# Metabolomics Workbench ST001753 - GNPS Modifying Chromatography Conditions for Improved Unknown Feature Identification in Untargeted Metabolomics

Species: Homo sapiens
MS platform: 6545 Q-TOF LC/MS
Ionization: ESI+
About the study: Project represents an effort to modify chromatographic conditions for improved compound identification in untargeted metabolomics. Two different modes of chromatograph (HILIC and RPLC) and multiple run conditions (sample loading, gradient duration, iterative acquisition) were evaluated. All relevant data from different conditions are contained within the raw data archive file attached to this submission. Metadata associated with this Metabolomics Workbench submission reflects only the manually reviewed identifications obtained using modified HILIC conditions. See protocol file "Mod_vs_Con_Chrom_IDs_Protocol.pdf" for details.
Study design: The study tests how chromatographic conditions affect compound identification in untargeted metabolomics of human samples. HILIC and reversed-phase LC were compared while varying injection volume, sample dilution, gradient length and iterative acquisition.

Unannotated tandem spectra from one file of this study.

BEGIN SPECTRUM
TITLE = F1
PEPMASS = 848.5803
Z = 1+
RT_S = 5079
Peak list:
(72.0886; 31)
(104.1055; 41)
(167.1107; 25)
(175.1092; 38)
(184.0715; 631)
(206.0479; 33)
(423.3458; 54)
(621.4774; 38)
(664.4973; 40)
(665.4977; 40)
(725.5212; 27)
(748.5012; 26)
(756.5438; 24)
(757.4844; 40)
(770.5735; 31)
(789.4907; 79)
(790.4851; 23)
(796.5300; 24)
(798.4683; 24)
(830.5591; 230)
(831.5704; 32)
(848.5866; 999)
END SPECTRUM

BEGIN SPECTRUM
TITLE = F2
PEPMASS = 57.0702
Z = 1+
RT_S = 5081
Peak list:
(41.0386; 999)
(41.0623; 31)
END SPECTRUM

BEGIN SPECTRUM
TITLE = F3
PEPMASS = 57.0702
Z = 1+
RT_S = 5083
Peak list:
(41.0396; 999)
END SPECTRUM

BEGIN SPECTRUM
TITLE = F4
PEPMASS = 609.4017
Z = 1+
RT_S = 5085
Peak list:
(83.0855; 42)
(85.1008; 22)
(97.1001; 33)
(104.1065; 33)
(125.0939; 20)
(141.0170; 65)
(151.0757; 30)
(167.0694; 402)
(168.0719; 22)
(270.2287; 21)
(295.2262; 23)
(427.1676; 25)
(433.3660; 999)
(434.3662; 146)
(555.4750; 32)
(591.4608; 25)
(609.4047; 141)
END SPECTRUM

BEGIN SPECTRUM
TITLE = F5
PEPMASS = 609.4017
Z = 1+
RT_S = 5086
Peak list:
(45.0349; 29)
(69.0693; 22)
(71.0865; 40)
(83.0859; 26)
(89.0597; 36)
(104.1067; 42)
(133.0849; 22)
(151.0723; 50)
(167.0695; 313)
(184.0743; 29)
(277.2132; 23)
(279.2271; 97)
(281.2271; 30)
(293.2120; 24)
(343.0975; 26)
(433.3653; 999)
(434.3680; 68)
(486.4305; 22)
(563.4524; 25)
(573.4815; 36)
(591.4593; 24)
END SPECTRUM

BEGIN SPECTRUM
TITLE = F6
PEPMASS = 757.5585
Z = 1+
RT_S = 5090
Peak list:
(184.0723; 999)
(185.0763; 198)
(757.5542; 885)
END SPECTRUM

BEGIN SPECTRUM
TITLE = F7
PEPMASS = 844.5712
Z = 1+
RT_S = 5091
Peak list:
(86.0967; 148)
(124.9939; 26)
(184.0722; 999)
(185.0749; 139)
(186.0740; 66)
(257.1842; 49)
(280.2610; 36)
(442.2947; 46)
(544.3325; 32)
(661.4722; 272)
(662.4775; 45)
(674.4323; 27)
(675.4284; 29)
(676.4403; 176)
(749.4650; 26)
(785.4708; 387)
(786.4824; 66)
(798.3046; 25)
(808.5740; 569)
(809.5708; 60)
(826.5863; 476)
(827.5931; 92)
END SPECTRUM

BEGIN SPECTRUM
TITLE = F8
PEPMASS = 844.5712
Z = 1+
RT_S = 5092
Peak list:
(56.0491; 56)
(81.0691; 45)
(86.0953; 162)
(121.1006; 33)
(184.0733; 999)
(185.0743; 156)
(186.0762; 116)
(365.7549; 60)
(617.4683; 27)
(621.4671; 27)
(661.4774; 234)
(675.4316; 98)
(676.4410; 62)
(703.4809; 32)
(785.4722; 522)
(786.4791; 91)
(798.5023; 30)
(805.8232; 47)
(808.5748; 638)
(812.5752; 36)
(826.5844; 556)
(827.5888; 150)
END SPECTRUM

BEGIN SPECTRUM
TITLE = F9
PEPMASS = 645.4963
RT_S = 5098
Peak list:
(81.0698; 21)
(140.0685; 39)
(171.1029; 25)
(175.1086; 21)
(219.0656; 19)
(224.0606; 23)
(250.0197; 22)
(339.2410; 21)
(347.2335; 68)
(365.2524; 68)
(366.2444; 25)
(367.2779; 122)
(428.3679; 23)
(469.3653; 25)
(490.4588; 23)
(518.4561; 26)
(613.4415; 307)
(614.4379; 61)
(615.4490; 19)
(627.4774; 33)
(629.2281; 21)
(645.4964; 999)
END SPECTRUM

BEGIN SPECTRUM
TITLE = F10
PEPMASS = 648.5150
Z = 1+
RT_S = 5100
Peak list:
(74.0965; 52)
(86.0969; 45)
(100.1118; 34)
(184.0725; 999)
(185.0763; 210)
(186.0787; 30)
(616.4467; 22)
END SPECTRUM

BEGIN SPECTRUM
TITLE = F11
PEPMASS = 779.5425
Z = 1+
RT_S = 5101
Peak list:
(86.0973; 49)
(98.9827; 22)
(121.0683; 30)
(139.1109; 33)
(161.1300; 20)
(184.0728; 999)
(185.0758; 100)
(284.1287; 24)
(333.1430; 58)
(639.4864; 28)
(641.7723; 26)
(720.4239; 32)
(756.4454; 34)
(761.5137; 29)
(762.5322; 34)
(779.5411; 765)
END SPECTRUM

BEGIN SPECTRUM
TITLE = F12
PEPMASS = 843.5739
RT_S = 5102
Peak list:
(71.0724; 30)
(86.0976; 163)
(104.1062; 39)
(120.0865; 28)
(146.9797; 60)
(184.0725; 999)
(185.0751; 173)
(345.2732; 29)
(402.2641; 30)
(623.8494; 30)
(652.0963; 30)
(660.4702; 58)
(661.4789; 213)
(756.3130; 27)
(783.4470; 32)
(784.4579; 250)
(785.4706; 538)
(807.5671; 204)
(808.5819; 165)
(825.5731; 268)
(826.5922; 264)
(843.5820; 512)
END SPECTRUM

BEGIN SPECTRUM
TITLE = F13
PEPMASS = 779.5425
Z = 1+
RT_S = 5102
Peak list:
(165.1271; 22)
(184.0723; 999)
(185.0767; 55)
(333.1394; 20)
(528.4379; 21)
(762.4898; 20)
(779.5400; 529)
END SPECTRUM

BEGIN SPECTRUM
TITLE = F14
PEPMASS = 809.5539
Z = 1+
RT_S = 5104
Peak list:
(59.0498; 58)
(86.0948; 65)
(184.0731; 650)
(185.0758; 69)
(349.2452; 70)
(488.2998; 50)
(567.3864; 56)
(626.4975; 82)
(672.9153; 54)
(717.2609; 45)
(750.4717; 140)
(751.4437; 82)
(763.4780; 56)
(777.3718; 45)
(777.4798; 54)
(778.4724; 50)
(778.5288; 73)
(791.5391; 591)
(792.5478; 62)
(793.5507; 85)
(800.0275; 60)
(809.5551; 999)
END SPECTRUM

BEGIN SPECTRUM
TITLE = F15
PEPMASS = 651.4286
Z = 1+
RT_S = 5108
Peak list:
(60.0814; 29)
(74.0964; 35)
(129.0909; 20)
(184.0724; 445)
(185.0723; 39)
(335.1604; 51)
(336.1709; 50)
(337.1778; 56)
(353.1773; 114)
(369.1653; 29)
(371.1860; 999)
(372.1899; 78)
END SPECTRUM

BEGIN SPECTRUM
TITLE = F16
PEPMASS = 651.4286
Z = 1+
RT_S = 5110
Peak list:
(45.0343; 21)
(83.0856; 27)
(86.0955; 26)
(184.0721; 999)
(185.0755; 154)
(195.0999; 26)
(334.1593; 39)
(353.1747; 78)
(370.1848; 29)
(371.1855; 604)
(372.1909; 33)
END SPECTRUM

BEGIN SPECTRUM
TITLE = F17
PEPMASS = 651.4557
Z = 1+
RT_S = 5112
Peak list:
(184.0724; 999)
(185.0752; 158)
(371.1865; 84)
END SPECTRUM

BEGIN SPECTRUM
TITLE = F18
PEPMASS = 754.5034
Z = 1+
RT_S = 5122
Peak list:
(85.0644; 75)
(120.9665; 63)
(146.9807; 59)
(164.0097; 122)
(184.0713; 417)
(304.0835; 50)
(327.2068; 55)
(416.1861; 51)
(437.2063; 74)
(457.2295; 61)
(480.3244; 82)
(573.4810; 57)
(595.4680; 197)
(613.4827; 49)
(636.4246; 101)
(643.4139; 54)
(693.4413; 196)
(695.5097; 113)
(722.5889; 56)
(736.4880; 999)
(737.4871; 200)
(754.5058; 856)
END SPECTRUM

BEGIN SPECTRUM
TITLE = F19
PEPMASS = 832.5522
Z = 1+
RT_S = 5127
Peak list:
(81.0712; 157)
(184.0683; 178)
(488.1437; 110)
(490.4509; 189)
(550.2805; 157)
(591.2571; 117)
(649.4702; 95)
(650.4309; 194)
(659.3307; 108)
(692.8916; 125)
(696.5074; 251)
(697.5121; 84)
(759.9752; 116)
(772.5571; 128)
(773.4622; 251)
(774.4661; 87)
(794.5433; 130)
(796.5410; 107)
(797.5543; 96)
(800.5693; 109)
(814.5818; 242)
(832.5469; 999)
END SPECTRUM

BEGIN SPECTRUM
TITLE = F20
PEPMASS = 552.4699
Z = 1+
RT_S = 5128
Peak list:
(109.1008; 269)
(110.1061; 245)
(123.1186; 257)
(125.0947; 404)
(229.1968; 201)
(231.1699; 647)
(237.0795; 279)
(268.2983; 329)
(280.2285; 574)
(329.1865; 264)
(345.3233; 234)
(357.3433; 353)
(365.3218; 400)
(375.3554; 238)
(414.3818; 399)
(488.4507; 238)
(489.4594; 296)
(498.4312; 326)
(499.4498; 256)
(520.3516; 353)
(521.3806; 252)
(534.4564; 999)
END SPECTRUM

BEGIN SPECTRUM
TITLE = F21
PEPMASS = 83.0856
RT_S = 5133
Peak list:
(41.0399; 240)
(55.0553; 999)
(55.4371; 22)
END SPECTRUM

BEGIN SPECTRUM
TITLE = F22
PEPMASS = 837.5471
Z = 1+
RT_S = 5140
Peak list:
(86.0952; 22)
(146.9805; 15)
(184.0724; 179)
(202.0590; 18)
(241.1944; 11)
(380.1218; 11)
(489.3160; 10)
(554.4647; 11)
(607.4334; 12)
(654.4738; 88)
(695.5033; 15)
(739.4707; 12)
(749.4415; 10)
(777.4610; 44)
(778.4691; 243)
(779.4715; 45)
(787.5427; 10)
(798.5442; 13)
(806.5704; 11)
(819.5682; 20)
(820.5369; 16)
(837.5416; 999)
END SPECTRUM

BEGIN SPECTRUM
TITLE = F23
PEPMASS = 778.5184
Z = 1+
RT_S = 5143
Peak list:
(71.0857; 53)
(93.0683; 84)
(141.0710; 32)
(184.0719; 532)
(185.0771; 123)
(186.0741; 110)
(260.1960; 35)
(291.1767; 45)
(305.2248; 38)
(415.2162; 57)
(595.4810; 34)
(619.4653; 190)
(620.4678; 37)
(656.4593; 34)
(705.3732; 55)
(717.4458; 90)
(719.4636; 35)
(760.3976; 71)
(760.4899; 999)
(760.5605; 305)
(761.4942; 275)
(778.5125; 715)
END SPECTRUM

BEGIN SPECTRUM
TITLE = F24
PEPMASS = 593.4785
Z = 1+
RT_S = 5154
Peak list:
(95.0852; 401)
(97.1001; 394)
(107.0839; 621)
(109.1004; 553)
(141.1303; 424)
(151.1491; 494)
(157.0853; 590)
(161.1282; 494)
(184.0711; 744)
(249.2577; 356)
(263.2334; 553)
(277.2184; 670)
(319.2618; 429)
(321.1728; 521)
(336.7920; 491)
(348.2906; 558)
(389.3383; 471)
(427.3560; 358)
(433.3351; 354)
(558.4578; 770)
(559.4653; 999)
(575.4713; 878)
END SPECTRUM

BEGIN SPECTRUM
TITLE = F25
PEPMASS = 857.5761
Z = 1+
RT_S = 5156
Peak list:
(102.1288; 65)
(184.0712; 779)
(185.0759; 42)
(185.1280; 50)
(221.1247; 91)
(476.3191; 32)
(506.3361; 26)
(516.4166; 58)
(528.2113; 28)
(599.4979; 65)
(649.4594; 27)
(695.5127; 30)
(761.4681; 42)
(794.5579; 58)
(798.3891; 50)
(824.4644; 25)
(825.5829; 30)
(838.5524; 40)
(839.5496; 30)
(840.5627; 29)
(854.4695; 27)
(857.5721; 999)
END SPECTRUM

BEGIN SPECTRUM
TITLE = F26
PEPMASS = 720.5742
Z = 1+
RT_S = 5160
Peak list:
(44.0501; 44)
(46.0649; 20)
(79.0537; 31)
(121.1017; 23)
(165.1269; 26)
(184.0720; 999)
(185.0762; 124)
(222.0242; 31)
(285.2427; 20)
(357.2419; 63)
(364.2572; 32)
(391.3452; 21)
(465.3389; 64)
(466.3476; 90)
(538.4520; 25)
(550.2502; 37)
(568.8420; 22)
(662.4496; 71)
(702.5617; 47)
(720.5704; 117)
END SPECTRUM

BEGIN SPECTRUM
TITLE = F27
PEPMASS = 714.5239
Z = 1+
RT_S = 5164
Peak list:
(74.0968; 147)
(81.0680; 82)
(86.0945; 77)
(87.1002; 190)
(109.0992; 94)
(122.1030; 101)
(159.1124; 55)
(178.1162; 60)
(184.0687; 83)
(236.2361; 61)
(351.2502; 154)
(478.3212; 70)
(531.4544; 202)
(566.4374; 55)
(573.4904; 56)
(615.4037; 83)
(618.9104; 59)
(621.4475; 67)
(629.3730; 117)
(654.4604; 75)
(655.4479; 593)
(714.5186; 999)
END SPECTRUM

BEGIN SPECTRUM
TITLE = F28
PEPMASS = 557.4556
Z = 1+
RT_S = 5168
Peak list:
(46.0665; 106)
(71.0870; 82)
(83.0477; 100)
(85.1018; 91)
(111.0780; 91)
(113.0946; 101)
(125.0956; 82)
(137.1327; 78)
(153.1192; 116)
(212.1668; 101)
(252.9659; 95)
(279.2120; 82)
(281.1816; 82)
(281.2278; 78)
(293.2794; 117)
(317.2208; 90)
(406.9624; 98)
(439.3450; 87)
(441.3672; 83)
(521.4318; 123)
(539.4424; 141)
(557.4515; 999)
END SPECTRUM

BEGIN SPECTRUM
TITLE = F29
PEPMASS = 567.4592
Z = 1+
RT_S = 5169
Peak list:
(71.0857; 27)
(85.1007; 47)
(86.0962; 32)
(104.1068; 999)
(105.1112; 221)
(133.1012; 31)
(157.0981; 24)
(173.1284; 26)
(184.0721; 66)
(199.1440; 26)
(215.1736; 22)
(235.2051; 25)
(236.2325; 27)
(240.0915; 28)
(253.0348; 27)
(253.1941; 26)
(279.2304; 22)
(283.2049; 29)
(497.4282; 30)
(515.4431; 23)
(549.4158; 33)
(567.4556; 868)
END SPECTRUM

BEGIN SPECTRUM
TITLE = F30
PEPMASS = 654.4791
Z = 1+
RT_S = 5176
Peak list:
(46.0660; 126)
(72.0809; 69)
(100.1048; 25)
(149.1300; 36)
(209.1141; 41)
(211.1296; 38)
(213.1208; 31)
(270.2274; 14)
(300.2043; 22)
(311.2827; 11)
(337.2680; 55)
(374.2334; 60)
(395.2483; 13)
(437.2074; 11)
(449.3241; 20)
(469.3558; 13)
(514.3557; 18)
(622.4366; 11)
(624.4443; 17)
(636.5236; 22)
(652.5980; 25)
(654.4761; 999)
END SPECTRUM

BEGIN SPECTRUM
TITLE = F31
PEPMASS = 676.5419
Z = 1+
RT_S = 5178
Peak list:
(46.0664; 65)
(69.0695; 29)
(71.0747; 25)
(86.0953; 25)
(100.1131; 124)
(104.1051; 48)
(131.0851; 23)
(166.0791; 26)
(175.1468; 31)
(184.0725; 999)
(185.0767; 111)
(199.9377; 22)
(291.2320; 33)
(396.2899; 32)
END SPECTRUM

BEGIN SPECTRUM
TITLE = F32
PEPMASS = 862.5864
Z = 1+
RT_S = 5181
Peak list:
(82.0633; 32)
(184.0733; 85)
(262.2498; 257)
(263.2542; 107)
(264.2640; 47)
(268.2546; 33)
(403.0304; 33)
(500.2981; 51)
(500.4784; 77)
(501.4831; 83)
(502.4917; 101)
(518.4907; 428)
(519.4933; 683)
(520.4995; 945)
(538.5067; 44)
(679.4884; 44)
(680.5353; 56)
(681.5517; 40)
(776.4641; 48)
(803.4730; 201)
(844.6027; 999)
(845.6207; 72)
END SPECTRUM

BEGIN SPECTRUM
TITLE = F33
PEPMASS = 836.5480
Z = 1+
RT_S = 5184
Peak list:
(169.0312; 27)
(184.0715; 999)
(485.3314; 27)
(543.7713; 25)
(593.4434; 32)
(609.3165; 58)
(627.3862; 35)
(628.3914; 62)
(653.4551; 28)
(668.3855; 198)
(720.9463; 23)
(759.4534; 33)
(765.7353; 37)
(777.4699; 165)
(777.5325; 24)
(778.4429; 22)
(790.4435; 22)
(804.5587; 24)
(818.4891; 31)
(818.5685; 831)
(819.5726; 114)
(836.5451; 832)
END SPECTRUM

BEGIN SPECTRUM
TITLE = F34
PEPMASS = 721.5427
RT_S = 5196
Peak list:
(44.0501; 41)
(86.0960; 59)
(104.1056; 28)
(146.9821; 23)
(184.0723; 999)
(185.0757; 59)
(267.2093; 34)
(357.2318; 24)
(359.2576; 137)
(364.2578; 61)
(467.3573; 187)
(538.4565; 44)
(662.4529; 165)
(703.5765; 49)
END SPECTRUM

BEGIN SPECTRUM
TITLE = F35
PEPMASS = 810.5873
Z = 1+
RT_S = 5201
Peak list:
(59.0502; 33)
(99.9876; 26)
(117.0676; 30)
(164.0027; 22)
(184.0725; 999)
(185.0758; 91)
(186.0741; 79)
(373.1942; 21)
(389.3041; 23)
(420.2496; 25)
(426.2385; 22)
(627.4861; 31)
(693.5444; 31)
(751.3798; 21)
(751.4781; 68)
(765.8851; 25)
(778.3698; 30)
(778.5452; 29)
(792.5773; 386)
(792.6755; 24)
(793.5759; 24)
(810.5772; 454)
END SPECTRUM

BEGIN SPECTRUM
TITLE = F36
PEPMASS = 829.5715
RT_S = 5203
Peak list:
(59.0488; 43)
(74.0954; 43)
(86.0960; 83)
(177.1624; 52)
(184.0726; 999)
(185.0762; 148)
(186.0800; 99)
(646.4825; 82)
(647.5005; 35)
(770.4786; 436)
(771.4874; 158)
(793.5965; 80)
(798.5560; 48)
(807.5004; 78)
(809.5825; 57)
(811.0360; 49)
(811.5106; 74)
(811.5919; 735)
(811.8776; 41)
(812.5159; 115)
(812.6031; 92)
(821.5358; 35)
END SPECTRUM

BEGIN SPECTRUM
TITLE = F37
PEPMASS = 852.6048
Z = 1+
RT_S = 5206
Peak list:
(114.0654; 64)
(184.0714; 999)
(185.0779; 76)
(186.0764; 187)
(188.0803; 67)
(250.2496; 124)
(567.2131; 50)
(571.3594; 39)
(607.4858; 76)
(638.4719; 50)
(669.5321; 50)
(697.5221; 69)
(698.5339; 61)
(780.5229; 60)
(793.4969; 59)
(793.5250; 48)
(820.5406; 39)
(834.5909; 936)
(834.8524; 46)
(835.5988; 131)
(843.0391; 57)
(843.4475; 86)
END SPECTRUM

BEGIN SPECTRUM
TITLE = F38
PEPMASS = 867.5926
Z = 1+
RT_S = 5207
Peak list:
(86.0952; 43)
(184.0703; 286)
(185.0699; 71)
(684.5275; 113)
(684.5811; 60)
(738.5099; 37)
(786.4209; 188)
(786.5215; 9)
(807.5243; 12)
(807.5798; 76)
(808.5268; 67)
(809.4614; 47)
(809.5083; 98)
(810.5695; 33)
(831.5423; 56)
(849.5719; 66)
(867.5871; 999)
END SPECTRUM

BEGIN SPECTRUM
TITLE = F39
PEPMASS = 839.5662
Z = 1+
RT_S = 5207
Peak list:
(184.0717; 999)
(186.0660; 105)
(344.8889; 74)
(567.3303; 114)
(614.7387; 79)
(662.4131; 73)
(695.0074; 294)
(698.4985; 65)
(779.5316; 208)
(780.4769; 415)
(780.5510; 246)
(782.0571; 49)
(789.5720; 45)
(793.4496; 100)
(804.5488; 178)
(807.6301; 152)
(821.4164; 130)
(821.5472; 219)
(821.5925; 345)
(822.0208; 90)
(822.5330; 213)
(839.5547; 164)
END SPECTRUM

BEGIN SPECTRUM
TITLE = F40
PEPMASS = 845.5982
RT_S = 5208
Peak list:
(86.0942; 62)
(99.0446; 90)
(137.9146; 84)
(184.0709; 557)
(184.1158; 12)
(185.0740; 79)
(265.2705; 33)
(663.4863; 113)
(663.5167; 86)
(705.4969; 100)
(732.8840; 169)
(745.4928; 78)
(753.4559; 43)
(785.4616; 37)
(786.3128; 40)
(786.4432; 104)
(786.4717; 140)
(787.4861; 280)
(790.5408; 50)
(827.6579; 35)
(845.6062; 999)
END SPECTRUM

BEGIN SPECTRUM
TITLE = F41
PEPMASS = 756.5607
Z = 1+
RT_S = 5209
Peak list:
(184.8615; 24)
(185.0747; 206)
(305.2346; 101)
(339.2817; 248)
(360.1864; 24)
(501.7081; 336)
(501.7977; 18)
(504.3380; 135)
(615.4926; 99)
(756.5612; 999)
END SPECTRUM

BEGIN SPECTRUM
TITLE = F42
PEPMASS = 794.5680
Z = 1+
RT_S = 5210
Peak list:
(59.0484; 609)
(86.0947; 234)
(184.0783; 500)
(327.1688; 27)
(379.2344; 632)
(379.2824; 36)
(649.4407; 108)
(735.4611; 116)
(736.4444; 155)
(776.5417; 223)
(794.5582; 999)
END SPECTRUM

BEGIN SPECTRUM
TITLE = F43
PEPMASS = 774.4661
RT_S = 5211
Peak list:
(83.0482; 137)
(86.0947; 105)
(110.1034; 130)
(184.0725; 955)
(247.0014; 70)
(282.9874; 93)
(283.9974; 220)
(308.3047; 190)
(384.2561; 69)
(464.2154; 138)
(492.2459; 178)
(515.4670; 180)
(518.2483; 369)
(518.3251; 170)
(519.2510; 172)
(536.2427; 93)
(633.5139; 102)
(715.4267; 90)
(728.4481; 180)
(729.4619; 269)
(756.5593; 135)
(774.4568; 999)
END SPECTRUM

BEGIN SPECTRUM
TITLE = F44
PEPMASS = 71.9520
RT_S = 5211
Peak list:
(41.0399; 53)
(55.0418; 157)
(56.0495; 999)
END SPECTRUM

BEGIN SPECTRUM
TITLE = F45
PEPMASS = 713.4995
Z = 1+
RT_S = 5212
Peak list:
(86.0947; 155)
(104.1072; 148)
(160.9955; 77)
(162.9529; 196)
(184.0718; 546)
(206.0514; 162)
(232.1396; 219)
(235.1506; 118)
(276.2280; 116)
(348.1328; 204)
(360.9749; 124)
(362.1559; 726)
(363.1497; 138)
(467.2530; 357)
(467.7614; 145)
(491.2282; 91)
(520.2660; 111)
(531.4243; 154)
(654.4235; 683)
(655.4248; 98)
(698.5345; 147)
(713.4973; 999)
END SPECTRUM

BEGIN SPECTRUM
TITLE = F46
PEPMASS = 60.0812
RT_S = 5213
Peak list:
(43.0179; 387)
(44.0498; 999)
END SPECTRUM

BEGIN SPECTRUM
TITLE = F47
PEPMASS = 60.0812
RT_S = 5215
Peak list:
(44.0503; 997)
(45.0580; 999)
END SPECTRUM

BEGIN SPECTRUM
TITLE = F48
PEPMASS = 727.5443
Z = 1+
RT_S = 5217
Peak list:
(45.0327; 33)
(86.0964; 190)
(127.0040; 52)
(146.9792; 36)
(165.0903; 67)
(184.0703; 588)
(185.0748; 199)
(186.0770; 89)
(237.9900; 33)
(282.2778; 323)
(300.2890; 121)
(338.2318; 34)
(420.2965; 43)
(472.7598; 26)
(524.7480; 49)
(544.4666; 267)
(545.4709; 48)
(551.3220; 58)
(657.6275; 40)
(668.4081; 28)
(668.4609; 999)
(669.4600; 110)
END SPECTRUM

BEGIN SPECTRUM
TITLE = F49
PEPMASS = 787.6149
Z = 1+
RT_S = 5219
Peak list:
(184.0723; 999)
(185.0753; 161)
(186.0778; 36)
(647.5010; 23)
(769.5903; 962)
(770.5047; 48)
(770.5963; 64)
END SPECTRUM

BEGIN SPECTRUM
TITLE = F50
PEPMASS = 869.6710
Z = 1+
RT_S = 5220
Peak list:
(86.0952; 70)
(104.1055; 22)
(184.0709; 319)
(185.0778; 34)
(206.0811; 28)
(265.2512; 30)
(439.3214; 27)
(502.3152; 36)
(503.4316; 27)
(550.3367; 28)
(686.6057; 115)
(687.4946; 143)
(687.6116; 26)
(697.4376; 43)
(697.5228; 23)
(810.5958; 188)
(811.4878; 275)
(830.5491; 45)
(851.5293; 25)
(851.5840; 35)
(852.5159; 26)
(869.6649; 999)
END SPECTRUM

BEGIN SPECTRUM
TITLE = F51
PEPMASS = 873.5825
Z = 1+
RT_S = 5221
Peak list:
(86.0959; 38)
(109.1029; 15)
(146.9827; 8)
(184.0718; 96)
(185.0759; 11)
(368.2015; 16)
(617.3226; 12)
(639.3933; 16)
(690.5128; 116)
(691.5217; 19)
(799.3182; 8)
(805.5449; 9)
(806.5614; 11)
(808.5851; 8)
(813.4962; 16)
(814.4329; 11)
(814.5066; 268)
(815.5099; 19)
(815.6546; 8)
(855.6305; 9)
(856.5849; 40)
(873.5773; 999)
END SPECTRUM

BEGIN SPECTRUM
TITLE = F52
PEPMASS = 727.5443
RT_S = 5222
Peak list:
(86.0951; 23)
(165.0873; 20)
(184.0723; 999)
(185.0769; 157)
(186.0766; 72)
(282.2788; 68)
(300.2885; 85)
(544.4711; 29)
(668.4644; 89)
(709.5460; 21)
(727.5475; 175)
END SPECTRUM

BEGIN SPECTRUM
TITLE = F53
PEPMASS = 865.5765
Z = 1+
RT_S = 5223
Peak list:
(86.0962; 89)
(104.1049; 50)
(184.0712; 230)
(342.3054; 24)
(482.2363; 20)
(567.3195; 25)
(607.2452; 25)
(681.5073; 23)
(682.5043; 57)
(683.5109; 31)
(697.5170; 28)
(756.1548; 26)
(797.4528; 28)
(797.5515; 28)
(805.5478; 69)
(806.4966; 196)
(807.4876; 35)
(807.5345; 23)
(819.4779; 32)
(847.5615; 29)
(847.6031; 29)
(865.5762; 999)
END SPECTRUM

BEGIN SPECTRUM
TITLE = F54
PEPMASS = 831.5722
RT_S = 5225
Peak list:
(86.0964; 52)
(95.0510; 11)
(95.0867; 8)
(146.9793; 16)
(177.1352; 8)
(184.0724; 216)
(647.4990; 15)
(648.5026; 95)
(649.5043; 18)
(660.4430; 7)
(771.4921; 20)
(772.4954; 315)
(773.4921; 49)
(797.5840; 8)
(814.5778; 61)
(831.5698; 999)
END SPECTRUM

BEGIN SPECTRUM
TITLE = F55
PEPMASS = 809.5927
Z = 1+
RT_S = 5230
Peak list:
(86.0963; 40)
(124.9994; 43)
(184.0721; 999)
(185.0751; 126)
(750.5123; 39)
(791.5748; 857)
(792.5807; 118)
(809.5869; 340)
END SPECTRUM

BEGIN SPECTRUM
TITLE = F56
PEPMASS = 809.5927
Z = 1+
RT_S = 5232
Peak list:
(184.0719; 999)
(185.0761; 90)
(186.0755; 24)
(750.5171; 40)
(791.5765; 527)
(792.5889; 259)
(809.5842; 392)
END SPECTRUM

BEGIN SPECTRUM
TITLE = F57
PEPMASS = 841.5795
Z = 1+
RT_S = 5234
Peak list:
(86.0976; 142)
(87.0996; 57)
(98.9816; 25)
(184.0723; 531)
(388.1835; 55)
(524.3109; 25)
(542.3235; 29)
(570.4197; 54)
(640.5059; 30)
(658.5084; 37)
(694.4114; 97)
(695.2815; 27)
(711.4767; 27)
(752.4775; 72)
(753.4835; 394)
(754.4739; 28)
(764.4943; 65)
(774.5088; 38)
(782.4963; 172)
(823.5788; 53)
(824.5689; 50)
(841.5744; 999)
END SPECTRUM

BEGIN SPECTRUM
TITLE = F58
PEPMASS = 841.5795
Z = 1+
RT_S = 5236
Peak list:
(57.0691; 46)
(86.0976; 180)
(124.9982; 44)
(146.9808; 46)
(184.0730; 711)
(185.0750; 158)
(570.4164; 64)
(657.5004; 66)
(658.4854; 59)
(689.8958; 64)
(694.4116; 98)
(715.4338; 45)
(752.4855; 81)
(753.4869; 282)
(764.4770; 70)
(774.4990; 117)
(782.4983; 82)
(783.5116; 61)
(784.5886; 43)
(796.4743; 66)
(823.5659; 52)
(841.5718; 999)
END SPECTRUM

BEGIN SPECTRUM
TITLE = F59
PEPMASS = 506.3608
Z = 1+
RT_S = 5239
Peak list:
(57.0316; 45)
(86.0945; 88)
(121.0514; 99)
(163.0141; 39)
(184.0730; 65)
(250.2505; 131)
(263.9729; 73)
(311.6982; 6)
(320.1192; 62)
(329.9973; 5)
(352.2657; 12)
(415.2683; 14)
(424.7112; 21)
(425.4095; 20)
(442.7982; 47)
(447.2873; 31)
(447.3145; 9)
(448.2892; 21)
(488.7362; 18)
(489.6733; 9)
(506.3598; 999)
END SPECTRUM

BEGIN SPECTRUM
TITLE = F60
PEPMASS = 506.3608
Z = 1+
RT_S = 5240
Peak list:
(86.0977; 101)
(117.0691; 170)
(250.2371; 28)
(447.2922; 104)
(506.3622; 999)
END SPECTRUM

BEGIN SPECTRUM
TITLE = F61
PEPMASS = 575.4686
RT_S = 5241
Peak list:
(94.0731; 75)
(107.0879; 268)
(131.0803; 171)
(182.9537; 198)
(285.1151; 340)
(285.1535; 47)
(295.2181; 199)
(387.3185; 243)
(397.3454; 136)
(411.3147; 245)
(557.4734; 27)
(575.4653; 999)
END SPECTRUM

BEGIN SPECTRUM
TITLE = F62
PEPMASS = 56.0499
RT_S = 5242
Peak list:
(40.0191; 994)
(56.0519; 999)
END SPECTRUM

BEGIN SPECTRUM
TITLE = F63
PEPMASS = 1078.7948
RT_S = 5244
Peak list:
(60.0817; 64)
(86.0962; 126)
(184.0724; 657)
(420.0598; 108)
(561.1993; 32)
(683.7944; 65)
(684.5428; 60)
(701.5598; 999)
(702.5618; 428)
(703.2632; 32)
(703.5598; 46)
(771.4730; 61)
(820.0500; 52)
(820.5556; 33)
(861.4588; 44)
(878.4455; 29)
(879.4885; 28)
(937.5319; 34)
(938.5266; 40)
(939.5228; 81)
(1051.1886; 35)
(1078.8007; 713)
END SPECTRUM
